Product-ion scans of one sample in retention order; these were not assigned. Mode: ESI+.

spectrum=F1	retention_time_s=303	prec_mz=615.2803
|mass/charge|int|
|:-:|:-:|
|133.088|11|
|172.105|10|
|177.111|19|
|185.136|9|
|199.127|11|
|212.099|9|
|240.129|23|
|243.109|13|
|255.114|11|
|270.139|9|
|285.120|18|
|286.126|9|
|287.142|21|
|299.140|100|
|300.143|29|
|301.118|12|
|301.155|32|
|311.138|9|
|313.157|45|
|314.166|19|
|317.153|43|
|318.154|10|
|382.313|20|
|445.195|9|
|553.202|9|
|584.257|10|
|597.255|9|
|613.310|30|
//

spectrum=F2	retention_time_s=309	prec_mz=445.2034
|mass/charge|int|
|:-:|:-:|
|84.081|3|
|197.109|3|
|199.123|4|
|211.089|3|
|211.124|4|
|212.095|6|
|212.130|3|
|224.100|3|
|225.103|4|
|225.122|3|
|227.119|41|
|228.122|9|
|238.114|3|
|239.118|4|
|240.124|5|
|241.135|6|
|253.134|4|
|269.131|8|
|271.146|5|
|281.130|24|
|282.133|4|
|287.140|75|
|288.142|16|
|299.140|100|
|300.143|20|
|301.148|3|
|436.198|6|
|436.700|4|
//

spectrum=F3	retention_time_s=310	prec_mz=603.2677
|mass/charge|int|
|:-:|:-:|
|162.092|10|
|210.119|9|
|225.102|22|
|228.104|9|
|239.120|11|
|243.111|9|
|253.134|40|
|254.138|18|
|255.114|12|
|271.146|13|
|285.123|42|
|286.125|18|
|299.141|100|
|300.139|25|
|303.135|17|
|304.142|9|
|313.150|11|
|314.159|26|
|427.221|14|
|536.227|13|
|570.233|10|
|583.262|16|
|585.266|19|
|586.223|21|
|599.292|18|
|600.295|83|
|601.265|55|
|603.269|19|
//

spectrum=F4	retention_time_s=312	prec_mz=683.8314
|mass/charge|int|
|:-:|:-:|
|126.022|47|
|129.104|15|
|159.115|16|
|177.114|15|
|190.125|16|
|204.086|15|
|211.122|15|
|225.104|20|
|227.120|30|
|228.123|25|
|254.145|23|
|269.139|14|
|281.129|49|
|299.140|91|
|300.148|15|
|335.241|14|
|353.250|44|
|354.249|26|
|457.166|14|
|478.264|100|
|479.271|39|
|480.269|20|
|573.250|14|
|585.255|16|
|591.266|43|
|603.266|76|
|604.269|35|
|605.276|21|
//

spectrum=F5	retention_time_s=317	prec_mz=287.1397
|mass/charge|int|
|:-:|:-:|
|83.086|10|
|118.072|10|
|129.962|8|
|133.104|10|
|159.065|8|
|166.090|11|
|174.963|9|
|177.002|9|
|177.132|8|
|179.149|18|
|195.022|13|
|210.088|9|
|213.168|9|
|218.034|11|
|225.041|11|
|227.124|10|
|229.241|10|
|233.842|11|
|237.171|9|
|238.128|9|
|245.081|100|
|246.081|18|
|251.006|9|
|256.145|8|
|281.898|9|
|285.109|13|
|285.266|16|
|287.140|10|
//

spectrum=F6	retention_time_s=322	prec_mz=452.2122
|mass/charge|int|
|:-:|:-:|
|199.123|6|
|210.089|7|
|211.092|7|
|211.126|7|
|212.094|4|
|224.102|4|
|225.104|7|
|227.118|47|
|228.121|12|
|238.112|5|
|239.119|9|
|241.135|12|
|253.135|7|
|269.132|11|
|281.133|16|
|285.161|4|
|287.140|10|
|299.136|5|
|301.155|29|
|302.161|8|
|313.156|100|
|314.160|30|
|315.156|4|
|352.202|4|
|406.212|6|
|413.292|7|
|431.300|6|
|432.307|5|
//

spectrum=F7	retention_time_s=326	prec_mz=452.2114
|mass/charge|int|
|:-:|:-:|
|84.081|3|
|183.092|3|
|198.113|2|
|199.125|4|
|210.092|2|
|212.094|6|
|225.101|4|
|226.112|3|
|227.119|39|
|228.122|6|
|239.120|9|
|240.121|3|
|241.133|5|
|242.136|4|
|253.132|3|
|254.140|2|
|269.131|6|
|271.146|3|
|281.131|13|
|282.130|6|
|301.156|32|
|302.159|7|
|313.156|100|
|314.159|22|
|315.163|3|
|443.207|6|
|443.709|3|
|452.215|3|
//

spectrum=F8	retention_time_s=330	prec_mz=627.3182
|mass/charge|int|
|:-:|:-:|
|164.070|7|
|212.122|6|
|225.103|13|
|226.108|6|
|239.118|9|
|240.122|9|
|255.115|8|
|269.135|8|
|271.105|8|
|271.145|15|
|280.123|6|
|296.132|8|
|299.140|55|
|300.148|7|
|311.137|8|
|313.154|24|
|314.163|9|
|327.174|25|
|328.171|7|
|331.167|11|
|478.189|10|
|490.214|10|
|557.371|6|
|564.259|7|
|585.291|11|
|610.298|20|
|624.052|8|
|627.323|100|
//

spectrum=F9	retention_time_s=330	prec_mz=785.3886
|mass/charge|int|
|:-:|:-:|
|184.071|8|
|211.083|9|
|212.104|9|
|212.126|5|
|224.098|6|
|227.118|50|
|228.122|13|
|239.115|8|
|241.132|21|
|253.131|7|
|256.123|7|
|269.136|6|
|270.125|5|
|281.132|31|
|282.136|13|
|299.140|65|
|300.139|14|
|313.159|19|
|460.180|5|
|469.246|6|
|485.154|27|
|486.175|5|
|487.256|26|
|488.261|16|
|499.258|100|
|500.257|28|
|501.269|7|
|783.290|21|
//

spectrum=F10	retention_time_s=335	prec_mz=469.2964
|mass/charge|int|
|:-:|:-:|
|76.041|6|
|95.087|4|
|135.117|7|
|158.080|5|
|159.118|4|
|161.131|8|
|201.163|9|
|211.149|6|
|213.171|4|
|238.148|4|
|245.081|5|
|252.161|6|
|299.132|4|
|313.163|4|
|321.247|4|
|339.272|10|
|395.262|9|
|414.302|100|
|415.308|24|
|416.306|13|
|432.314|32|
|433.315|9|
|442.263|7|
|450.324|16|
|451.290|6|
|451.330|5|
|452.251|5|
|467.280|4|
//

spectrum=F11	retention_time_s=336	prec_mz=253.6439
|mass/charge|int|
|:-:|:-:|
|79.054|41|
|81.068|50|
|93.068|50|
|111.046|65|
|121.100|65|
|137.098|53|
|152.038|48|
|157.093|100|
|158.082|58|
|169.104|52|
|172.977|48|
|177.043|58|
|177.165|61|
|179.147|47|
|181.986|67|
|185.131|38|
|194.010|65|
|200.154|48|
|210.112|64|
|226.128|42|
|234.097|58|
|245.142|59|
//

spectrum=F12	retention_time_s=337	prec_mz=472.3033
|mass/charge|int|
|:-:|:-:|
|131.084|3|
|287.139|4|
|299.138|6|
|329.245|2|
|394.277|2|
|395.261|6|
|412.291|2|
|419.259|2|
|454.297|2|
|455.307|2|
|470.288|100|
|472.302|73|
//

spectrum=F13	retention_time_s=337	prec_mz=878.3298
|mass/charge|int|
|:-:|:-:|
|211.123|4|
|217.090|4|
|227.118|14|
|228.121|5|
|232.906|4|
|240.127|4|
|241.134|11|
|248.092|4|
|253.133|7|
|255.113|4|
|255.146|9|
|271.121|5|
|281.129|11|
|287.146|5|
|299.137|5|
|313.155|100|
|314.159|19|
|315.163|6|
|323.232|4|
|356.167|6|
|470.300|5|
|472.299|4|
|567.183|5|
|578.177|23|
|579.178|8|
|580.171|4|
|684.198|4|
|869.947|4|
//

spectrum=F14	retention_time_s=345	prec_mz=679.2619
|mass/charge|int|
|:-:|:-:|
|160.077|12|
|162.093|13|
|187.084|17|
|188.072|31|
|213.099|11|
|217.099|13|
|231.074|18|
|241.096|15|
|252.101|13|
|269.095|12|
|276.068|11|
|297.089|14|
|297.123|15|
|298.115|17|
|299.135|25|
|301.155|13|
|315.134|50|
|329.113|12|
|329.152|100|
|330.159|13|
|333.107|15|
|347.129|30|
|356.152|12|
|457.161|45|
|458.165|18|
|601.224|14|
|602.231|11|
|679.262|22|
//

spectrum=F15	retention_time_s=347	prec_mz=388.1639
|mass/charge|int|
|:-:|:-:|
|85.028|15|
|97.028|9|
|97.065|6|
|141.018|22|
|157.099|6|
|159.031|6|
|177.130|7|
|225.104|15|
|227.119|18|
|241.135|6|
|267.115|6|
|269.130|14|
|270.136|9|
|271.142|6|
|286.129|10|
|291.143|9|
|299.146|12|
|300.149|69|
|301.159|17|
|313.157|100|
|314.161|21|
|353.254|7|
|370.654|6|
|371.255|6|
|379.159|70|
|379.658|23|
|380.169|14|
|388.163|14|
//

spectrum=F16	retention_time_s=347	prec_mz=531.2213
|mass/charge|int|
|:-:|:-:|
|84.081|3|
|136.078|3|
|240.141|4|
|245.075|8|
|249.100|3|
|261.109|3|
|273.163|4|
|278.216|3|
|287.149|4|
|291.100|4|
|297.278|5|
|299.143|13|
|300.143|5|
|307.074|3|
|309.185|18|
|310.195|4|
|312.112|4|
|313.160|7|
|355.192|22|
|356.184|7|
|371.151|4|
|386.131|6|
|400.140|4|
|400.655|6|
|469.286|4|
|508.424|3|
|521.713|4|
|531.222|100|
//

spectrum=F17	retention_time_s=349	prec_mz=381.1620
|mass/charge|int|
|:-:|:-:|
|85.027|13|
|97.029|17|
|127.039|27|
|199.124|14|
|211.089|14|
|225.104|32|
|227.118|43|
|228.126|17|
|239.115|14|
|241.133|16|
|253.135|14|
|263.254|18|
|269.130|32|
|282.139|18|
|285.127|16|
|287.143|21|
|291.141|21|
|293.142|75|
|299.140|100|
|300.151|69|
|301.158|14|
|313.158|99|
|314.161|26|
|321.154|23|
|363.159|14|
|372.154|51|
|372.658|21|
|373.160|15|
//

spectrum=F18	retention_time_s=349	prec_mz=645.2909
|mass/charge|int|
|:-:|:-:|
|198.092|6|
|216.119|8|
|226.117|6|
|227.117|4|
|228.090|5|
|239.119|13|
|240.121|7|
|241.138|10|
|246.085|5|
|255.112|9|
|271.141|8|
|285.159|6|
|299.139|35|
|300.148|10|
|313.156|100|
|314.162|34|
|315.164|7|
|335.103|5|
|345.146|23|
|346.148|20|
|441.160|6|
|443.193|5|
|469.259|7|
|489.281|5|
|497.232|5|
|531.256|5|
|605.270|5|
|645.285|42|
//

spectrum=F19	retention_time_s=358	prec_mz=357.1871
|mass/charge|int|
|:-:|:-:|
|84.083|20|
|98.980|6|
|133.035|7|
|153.094|7|
|165.069|7|
|172.106|7|
|183.089|7|
|199.119|11|
|225.102|18|
|227.117|26|
|228.127|15|
|236.108|7|
|239.122|11|
|240.130|7|
|255.156|8|
|269.130|11|
|281.130|45|
|282.132|8|
|287.140|78|
|297.197|6|
|299.139|100|
|300.140|18|
|317.165|7|
|325.670|22|
|325.711|6|
|326.174|6|
|351.170|6|
|352.196|8|
//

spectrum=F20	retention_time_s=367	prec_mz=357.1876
|mass/charge|int|
|:-:|:-:|
|169.074|7|
|182.094|5|
|185.103|6|
|197.113|8|
|210.094|12|
|211.088|13|
|211.127|7|
|212.097|9|
|225.103|9|
|227.120|38|
|228.123|8|
|239.119|10|
|241.139|7|
|253.137|6|
|256.112|5|
|269.130|12|
|271.146|6|
|272.117|12|
|281.130|47|
|282.135|6|
|287.141|72|
|288.144|6|
|299.140|100|
|300.144|26|
|325.663|6|
|326.174|7|
|352.204|13|
|357.187|9|
//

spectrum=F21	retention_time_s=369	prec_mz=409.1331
|mass/charge|int|
|:-:|:-:|
|123.117|14|
|133.099|12|
|139.146|11|
|182.098|12|
|189.172|20|
|198.044|11|
|202.108|13|
|229.205|14|
|234.109|12|
|239.079|22|
|241.138|15|
|272.147|11|
|283.112|15|
|293.115|15|
|299.139|100|
|300.137|11|
|301.158|15|
|325.091|17|
|326.081|12|
|329.101|12|
|341.152|12|
|345.120|15|
|353.256|17|
|361.103|12|
|391.113|13|
|392.089|13|
|395.325|12|
|399.707|20|
//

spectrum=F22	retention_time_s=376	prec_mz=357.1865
|mass/charge|int|
|:-:|:-:|
|84.082|16|
|195.105|6|
|197.104|6|
|210.093|7|
|211.123|7|
|212.097|12|
|212.129|6|
|213.102|6|
|227.121|52|
|228.122|17|
|236.104|6|
|237.115|6|
|239.117|10|
|241.133|11|
|255.147|10|
|269.130|10|
|270.110|7|
|271.146|15|
|272.146|5|
|281.129|34|
|282.131|12|
|287.141|41|
|288.145|16|
|299.143|100|
|300.147|24|
|307.675|7|
|325.671|11|
|352.201|9|
//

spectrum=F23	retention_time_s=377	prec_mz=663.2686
|mass/charge|int|
|:-:|:-:|
|188.070|5|
|212.094|4|
|212.131|5|
|225.105|9|
|226.108|7|
|229.100|5|
|231.116|8|
|237.103|5|
|240.125|10|
|241.099|6|
|241.132|7|
|253.134|5|
|255.110|16|
|283.109|11|
|283.150|7|
|299.094|4|
|299.138|100|
|300.144|24|
|301.124|7|
|313.154|19|
|315.135|10|
|326.131|10|
|327.130|11|
|442.177|9|
|443.178|7|
|661.285|18|
|661.417|5|
|663.266|82|
//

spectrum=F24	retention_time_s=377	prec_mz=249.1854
|mass/charge|int|
|:-:|:-:|
|82.942|10|
|91.060|10|
|95.087|16|
|105.896|4|
|117.068|5|
|121.100|22|
|135.116|9|
|137.092|9|
|148.085|12|
|148.945|11|
|155.003|11|
|179.079|7|
|188.026|13|
|195.099|17|
|197.242|3|
|203.183|12|
|225.043|7|
|231.182|11|
|243.026|8|
|249.184|100|
//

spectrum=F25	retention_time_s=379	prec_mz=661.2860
|mass/charge|int|
|:-:|:-:|
|146.059|8|
|188.071|18|
|190.087|9|
|205.100|7|
|226.106|10|
|240.123|10|
|241.098|6|
|254.138|6|
|255.110|9|
|257.130|7|
|271.149|12|
|284.117|7|
|285.124|9|
|299.140|81|
|300.142|15|
|301.121|7|
|313.119|6|
|313.157|25|
|315.133|10|
|329.152|10|
|373.171|10|
|455.178|7|
|456.183|6|
|457.195|10|
|467.334|7|
|485.336|7|
|623.213|6|
|661.289|100|
//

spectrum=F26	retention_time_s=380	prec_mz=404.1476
|mass/charge|int|
|:-:|:-:|
|120.081|5|
|184.100|5|
|196.109|5|
|199.123|11|
|211.086|6|
|211.126|8|
|212.095|11|
|225.102|18|
|226.112|8|
|227.117|40|
|228.129|9|
|238.116|5|
|239.122|6|
|241.132|8|
|253.098|9|
|253.136|6|
|269.130|19|
|271.147|7|
|272.103|5|
|281.131|15|
|286.132|7|
|287.142|56|
|288.142|8|
|289.149|7|
|299.140|100|
|300.145|24|
|390.144|10|
|402.149|5|
//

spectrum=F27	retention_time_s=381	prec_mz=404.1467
|mass/charge|int|
|:-:|:-:|
|120.014|7|
|122.027|5|
|196.102|5|
|197.105|7|
|211.099|11|
|224.100|7|
|225.102|11|
|227.121|52|
|238.111|6|
|239.116|11|
|240.125|7|
|241.129|7|
|253.136|7|
|269.129|12|
|270.125|5|
|274.126|9|
|281.123|30|
|282.137|9|
|286.136|7|
|287.140|66|
|288.142|12|
|299.093|6|
|299.143|100|
|300.086|6|
|300.143|32|
|304.242|5|
|313.167|5|
|402.241|8|
//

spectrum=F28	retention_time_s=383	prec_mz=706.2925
|mass/charge|int|
|:-:|:-:|
|184.074|3|
|197.108|2|
|212.129|5|
|225.104|2|
|227.119|3|
|239.119|3|
|240.123|2|
|271.146|7|
|287.139|6|
|297.126|3|
|299.139|100|
|300.145|23|
|301.144|3|
|417.206|5|
|420.165|4|
|585.273|40|
|586.280|14|
|587.275|4|
//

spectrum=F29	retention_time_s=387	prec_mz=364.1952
|mass/charge|int|
|:-:|:-:|
|84.081|16|
|122.029|6|
|172.076|5|
|197.111|6|
|198.117|5|
|210.088|6|
|212.097|6|
|225.104|8|
|227.120|58|
|228.121|11|
|231.115|5|
|239.119|17|
|241.136|9|
|269.131|12|
|271.142|6|
|281.132|23|
|282.135|6|
|285.169|8|
|286.130|5|
|300.180|5|
|301.158|36|
|302.164|7|
|313.155|100|
|314.155|9|
|332.679|25|
|333.183|10|
|352.206|12|
|353.202|5|
//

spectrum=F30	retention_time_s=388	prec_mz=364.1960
|mass/charge|int|
|:-:|:-:|
|80.898|7|
|84.080|39|
|105.033|9|
|145.101|7|
|146.029|9|
|162.967|8|
|167.075|8|
|183.098|10|
|196.096|8|
|210.092|12|
|211.125|15|
|223.098|9|
|226.122|13|
|227.118|39|
|229.106|7|
|241.136|26|
|254.143|13|
|256.162|9|
|269.126|19|
|281.126|31|
|285.167|9|
|285.264|10|
|286.166|9|
|301.154|34|
|302.148|9|
|313.154|100|
|333.177|10|
|342.170|7|
//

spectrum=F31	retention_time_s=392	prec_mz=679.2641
|mass/charge|int|
|:-:|:-:|
|162.061|15|
|163.088|19|
|188.071|25|
|212.131|15|
|213.103|26|
|227.124|14|
|229.107|16|
|241.099|15|
|241.132|15|
|255.113|32|
|271.105|25|
|299.142|100|
|300.140|36|
|311.151|25|
|313.159|32|
|315.102|25|
|315.134|32|
|329.154|56|
|330.153|19|
|339.135|15|
|475.168|16|
|511.195|22|
|544.237|15|
|597.277|28|
|641.228|18|
|643.252|17|
|661.269|30|
|677.278|90|
//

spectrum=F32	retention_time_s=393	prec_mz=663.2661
|mass/charge|int|
|:-:|:-:|
|184.072|10|
|225.105|12|
|227.120|13|
|239.121|13|
|251.115|11|
|253.131|12|
|255.113|18|
|255.149|10|
|271.142|10|
|281.132|20|
|283.111|12|
|286.171|10|
|297.128|19|
|299.141|25|
|300.146|12|
|311.144|21|
|313.156|73|
|314.158|22|
|315.134|11|
|415.239|42|
|416.241|12|
|427.239|29|
|597.270|100|
|598.277|24|
|643.271|9|
|661.253|16|
|661.304|13|
|663.274|32|
//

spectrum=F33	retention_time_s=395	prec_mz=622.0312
|mass/charge|int|
|:-:|:-:|
|147.120|3|
|165.091|6|
|191.114|4|
|199.022|5|
|225.933|3|
|228.909|4|
|246.920|3|
|249.893|3|
|250.921|3|
|254.925|5|
|267.942|4|
|274.929|5|
|289.943|3|
|299.133|3|
|300.148|3|
|313.158|6|
|314.159|11|
|315.157|3|
|351.953|3|
|393.963|3|
|475.992|4|
|540.008|12|
|541.001|3|
|558.024|4|
|619.259|6|
|619.389|8|
|620.383|4|
|622.030|100|
//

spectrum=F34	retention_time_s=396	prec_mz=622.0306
|mass/charge|int|
|:-:|:-:|
|210.921|3|
|227.929|5|
|228.909|3|
|239.116|5|
|245.935|4|
|246.920|4|
|285.163|3|
|290.923|3|
|299.142|7|
|300.143|5|
|313.156|16|
|314.161|14|
|315.165|5|
|327.099|3|
|331.950|3|
|393.979|4|
|413.982|3|
|415.972|4|
|427.374|3|
|431.355|3|
|443.355|3|
|461.364|4|
|475.994|4|
|540.010|8|
|619.260|6|
|619.378|5|
|620.248|3|
|622.029|100|
//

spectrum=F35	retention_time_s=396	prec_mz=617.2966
|mass/charge|int|
|:-:|:-:|
|165.095|3|
|211.125|2|
|212.132|3|
|225.103|4|
|226.109|3|
|239.121|4|
|241.135|3|
|271.148|3|
|285.160|3|
|298.133|4|
|299.140|12|
|300.144|4|
|311.142|2|
|313.156|100|
|314.160|15|
|315.165|3|
|597.279|2|
|599.293|14|
|600.292|8|
//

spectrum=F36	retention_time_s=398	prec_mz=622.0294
|mass/charge|int|
|:-:|:-:|
|162.118|4|
|165.093|4|
|167.072|2|
|208.962|2|
|210.922|2|
|222.966|2|
|223.931|3|
|225.933|3|
|246.918|4|
|247.997|2|
|269.937|3|
|270.138|3|
|287.946|2|
|299.143|3|
|300.146|3|
|311.953|3|
|313.146|3|
|314.156|4|
|329.959|2|
|331.962|8|
|349.960|4|
|393.966|2|
|475.987|3|
|477.999|3|
|540.010|15|
|567.145|2|
|619.259|4|
|622.030|100|
//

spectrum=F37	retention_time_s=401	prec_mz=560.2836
|mass/charge|int|
|:-:|:-:|
|99.056|9|
|144.013|12|
|145.062|10|
|151.987|12|
|153.987|11|
|158.951|10|
|178.004|9|
|197.171|11|
|198.066|10|
|222.127|11|
|223.020|13|
|226.182|11|
|239.182|9|
|243.210|9|
|257.161|10|
|299.127|10|
|310.070|13|
|331.114|11|
|335.175|15|
|355.141|12|
|363.314|14|
|405.072|13|
|424.490|11|
|438.211|14|
|441.271|11|
|485.259|42|
|541.280|11|
|560.283|100|
//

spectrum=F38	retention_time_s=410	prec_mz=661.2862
|mass/charge|int|
|:-:|:-:|
|119.087|8|
|188.095|7|
|190.086|10|
|211.086|9|
|211.124|8|
|225.104|9|
|231.125|8|
|239.121|8|
|240.126|7|
|253.097|7|
|255.111|16|
|269.134|8|
|271.107|8|
|271.147|12|
|283.109|13|
|297.123|9|
|299.107|8|
|299.135|12|
|300.146|11|
|313.155|100|
|314.160|27|
|315.126|7|
|329.162|9|
|349.142|9|
|435.195|8|
|455.178|19|
|457.187|15|
|661.284|30|
//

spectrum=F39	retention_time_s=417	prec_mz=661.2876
|mass/charge|int|
|:-:|:-:|
|115.039|5|
|148.075|5|
|188.078|6|
|226.112|6|
|227.118|7|
|239.120|11|
|241.092|7|
|241.138|9|
|255.112|19|
|267.116|10|
|271.114|7|
|271.144|9|
|281.129|6|
|284.116|6|
|298.136|9|
|299.143|21|
|300.148|5|
|313.155|100|
|314.159|19|
|315.133|14|
|329.151|7|
|341.148|8|
|455.183|8|
|457.162|5|
|473.192|5|
|643.282|6|
|659.251|5|
|661.290|90|
//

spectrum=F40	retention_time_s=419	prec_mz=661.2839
|mass/charge|int|
|:-:|:-:|
|110.973|12|
|187.082|11|
|205.094|11|
|213.103|10|
|225.102|25|
|238.095|13|
|239.118|18|
|255.112|35|
|283.110|12|
|285.121|16|
|285.161|17|
|287.127|16|
|299.139|38|
|300.145|20|
|313.156|100|
|314.159|14|
|315.134|23|
|316.139|18|
|329.153|41|
|330.149|11|
|457.214|15|
|515.238|12|
|543.236|12|
|623.359|15|
|624.348|12|
|645.294|13|
|659.422|12|
|661.288|39|
//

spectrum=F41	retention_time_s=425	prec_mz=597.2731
|mass/charge|int|
|:-:|:-:|
|197.112|5|
|209.108|10|
|237.105|6|
|239.116|4|
|251.121|4|
|253.128|5|
|269.131|6|
|271.144|4|
|279.111|7|
|284.116|5|
|285.128|6|
|297.124|40|
|298.124|8|
|299.136|7|
|311.137|38|
|312.145|4|
|313.154|31|
|314.164|4|
|344.173|4|
|434.186|5|
|435.178|4|
|436.188|4|
|450.208|5|
|479.253|4|
|524.240|4|
|580.236|5|
|594.259|4|
|597.274|100|
//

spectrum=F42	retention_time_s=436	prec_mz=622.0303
|mass/charge|int|
|:-:|:-:|
|104.108|5|
|165.090|3|
|210.920|4|
|212.917|3|
|227.928|5|
|228.912|4|
|232.923|3|
|247.930|4|
|254.927|4|
|267.939|4|
|292.926|3|
|309.125|5|
|313.159|6|
|314.159|3|
|332.976|3|
|349.967|3|
|363.292|17|
|364.177|3|
|393.967|6|
|413.347|3|
|429.362|3|
|431.695|3|
|445.314|3|
|455.985|5|
|540.000|11|
|558.004|4|
|619.267|4|
|622.029|100|
//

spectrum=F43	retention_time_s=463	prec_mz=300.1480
|mass/charge|int|
|:-:|:-:|
|182.095|25|
|195.096|9|
|197.081|10|
|197.107|24|
|199.086|12|
|210.094|14|
|211.086|20|
|211.124|11|
|212.092|16|
|213.102|38|
|214.104|10|
|223.093|9|
|224.107|34|
|225.104|56|
|226.110|73|
|227.117|79|
|239.120|10|
|240.130|11|
|241.132|18|
|255.149|10|
|263.126|12|
|267.114|21|
|270.105|9|
|271.112|11|
|285.124|85|
|286.134|19|
|287.139|16|
|300.146|100|
//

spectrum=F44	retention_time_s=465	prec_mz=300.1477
|mass/charge|int|
|:-:|:-:|
|181.089|11|
|182.094|10|
|185.110|11|
|199.088|15|
|208.083|9|
|209.086|15|
|210.090|23|
|211.087|16|
|212.098|16|
|213.101|17|
|214.110|15|
|223.101|18|
|224.110|30|
|225.105|37|
|227.114|30|
|228.120|13|
|240.125|15|
|241.129|9|
|268.125|11|
|269.125|9|
|271.146|12|
|272.113|10|
|283.122|14|
|284.127|12|
|285.123|57|
|286.129|25|
|287.141|27|
|300.148|100|
//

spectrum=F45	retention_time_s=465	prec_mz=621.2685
|mass/charge|int|
|:-:|:-:|
|204.977|9|
|212.131|7|
|213.105|7|
|227.114|8|
|239.122|7|
|240.123|8|
|241.126|8|
|247.932|7|
|284.113|9|
|288.933|7|
|299.142|100|
|300.148|14|
|309.121|38|
|310.122|12|
|313.153|46|
|314.154|11|
|315.135|10|
|321.116|16|
|323.136|29|
|333.147|59|
|334.149|16|
|335.141|11|
|343.103|8|
|351.959|9|
|355.097|7|
|540.004|10|
|558.015|9|
|621.268|64|
//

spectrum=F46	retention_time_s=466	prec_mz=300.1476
|mass/charge|int|
|:-:|:-:|
|81.069|12|
|83.089|11|
|172.075|9|
|180.083|14|
|186.122|9|
|195.107|10|
|197.074|22|
|198.079|17|
|199.087|14|
|199.123|16|
|209.107|16|
|210.095|20|
|211.085|17|
|213.139|10|
|225.102|34|
|226.110|24|
|227.118|39|
|228.125|11|
|235.083|13|
|241.141|12|
|269.978|12|
|270.130|9|
|280.235|11|
|282.141|13|
|285.125|47|
|286.123|18|
|287.152|12|
|300.147|100|
//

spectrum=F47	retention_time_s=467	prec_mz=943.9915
|mass/charge|int|
|:-:|:-:|
|104.104|11|
|182.083|14|
|299.140|50|
|300.137|18|
|307.077|18|
|313.155|60|
|323.137|14|
|327.176|15|
|335.129|22|
|336.140|21|
|423.694|13|
|425.235|13|
|462.294|13|
|478.330|14|
|487.216|16|
|508.388|24|
|523.320|11|
|571.356|14|
|633.759|12|
|635.284|60|
|636.285|31|
|651.256|19|
|652.253|17|
|653.254|15|
|685.856|14|
|757.388|11|
|864.454|12|
|943.993|100|
//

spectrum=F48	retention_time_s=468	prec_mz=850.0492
|mass/charge|int|
|:-:|:-:|
|105.115|7|
|159.111|6|
|175.987|7|
|184.963|5|
|197.068|6|
|210.920|8|
|220.059|5|
|223.159|9|
|226.996|6|
|227.922|6|
|244.073|6|
|245.935|5|
|248.918|7|
|250.913|5|
|313.161|7|
|319.938|6|
|327.138|6|
|389.932|6|
|431.952|7|
|651.252|10|
|655.980|6|
|675.976|14|
|695.699|5|
|807.832|6|
|808.000|100|
|809.001|22|
|810.002|5|
|850.050|20|
//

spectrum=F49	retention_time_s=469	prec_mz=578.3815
|mass/charge|int|
|:-:|:-:|
|144.081|10|
|167.076|8|
|184.080|8|
|211.167|9|
|225.113|9|
|289.178|9|
|297.126|16|
|301.150|33|
|302.146|12|
|350.090|8|
|363.326|9|
|389.373|9|
|406.369|10|
|411.676|8|
|424.348|9|
|424.386|10|
|459.370|9|
|476.768|8|
|478.296|9|
|495.198|10|
|498.211|8|
|524.125|8|
|535.338|15|
|559.379|8|
|560.383|12|
|575.391|26|
|576.407|11|
|578.387|100|
//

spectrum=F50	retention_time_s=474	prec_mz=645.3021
|mass/charge|int|
|:-:|:-:|
|123.120|4|
|166.086|6|
|183.096|3|
|196.112|4|
|200.123|3|
|211.125|6|
|212.129|6|
|225.105|11|
|227.117|5|
|271.141|5|
|272.156|4|
|287.098|6|
|287.142|7|
|299.140|100|
|300.145|15|
|313.157|4|
|331.107|8|
|342.147|7|
|343.105|7|
|344.112|5|
|347.172|6|
|359.150|3|
|568.879|3|
|585.273|11|
|586.270|7|
|587.286|6|
|634.434|4|
|643.251|19|
//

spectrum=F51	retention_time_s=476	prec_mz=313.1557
|mass/charge|int|
|:-:|:-:|
|170.089|2|
|182.083|3|
|196.095|3|
|197.108|4|
|198.111|2|
|208.113|3|
|209.107|3|
|211.085|4|
|211.123|10|
|212.133|4|
|224.093|4|
|225.103|17|
|225.138|2|
|226.108|8|
|238.110|4|
|239.119|14|
|240.123|4|
|241.137|7|
|253.132|3|
|254.141|3|
|255.114|4|
|271.148|6|
|281.131|3|
|285.159|13|
|286.160|2|
|296.135|2|
|298.126|3|
|313.155|100|
//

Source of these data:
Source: Homo sapiens
MS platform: maXis 4G
Preparation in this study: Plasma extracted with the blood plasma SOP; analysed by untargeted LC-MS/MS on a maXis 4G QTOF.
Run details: material: blood plasma; clinical group: liver cirrhosis
Project: Nobel twin study blood plasma
Tags: blood, serum, twins, NAFLD, Cirrhosis
Accession: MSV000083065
